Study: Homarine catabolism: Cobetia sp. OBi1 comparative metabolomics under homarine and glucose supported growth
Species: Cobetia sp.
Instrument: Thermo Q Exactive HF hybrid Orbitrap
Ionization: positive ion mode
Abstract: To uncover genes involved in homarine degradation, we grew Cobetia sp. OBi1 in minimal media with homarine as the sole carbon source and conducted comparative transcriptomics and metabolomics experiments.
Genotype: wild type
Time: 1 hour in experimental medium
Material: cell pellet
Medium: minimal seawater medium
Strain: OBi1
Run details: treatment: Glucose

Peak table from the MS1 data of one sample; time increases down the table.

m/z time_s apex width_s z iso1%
97.992 618 2.3e4 39 - -
92.071 618 2.2e4 50 - -
382.131 618 2.2e4 34 - -
214.984 618 2.1e4 39 - -
124.042 618 1.6e4 16 - -
183.010 618 1.4e4 17 - -
217.108 618 9.0e3 14 - -
128.954 619 6.8e4 22 - -
139.988 619 4.3e4 61 - -
147.056 619 2.9e4 44 - -
400.888 619 2.3e4 30 - -
122.072 619 2.2e4 33 - -
218.937 619 1.3e4 18 - -
222.951 619 9.5e3 25 - -
478.866 619 9.3e3 25 - -
218.103 620 9.7e3 10 - -
323.065 621 3.9e4 13 - -
188.948 621 1.5e4 33 - -
121.975 621 8.4e3 13 - -
220.082 622 3.3e4 12 - -
335.979 622 2.0e4 31 - -
141.051 622 2.0e4 29 - -
345.047 622 1.9e4 13 - -
105.954 622 1.7e4 42 - -
552.872 622 1.4e4 27 - -
312.117 622 1.3e4 11 - -
212.213 622 9.9e3 37 - -
721.508 622 8.5e3 15 - -
186.197 622 8.1e3 8 - -
115.051 622 8.0e3 14 - -
62.983 623 3.3e4 26 - -
180.045 623 2.7e4 44 - -
209.013 623 2.5e4 52 - -
263.075 623 1.7e4 10 - -
242.064 623 9.6e3 9 - -
200.969 624 2.6e4 35 - -
396.917 624 1.1e4 12 - -
210.930 624 1.0e4 29 - -
216.980 624 8.2e3 24 - -
207.018 625 7.4e4 54 - -
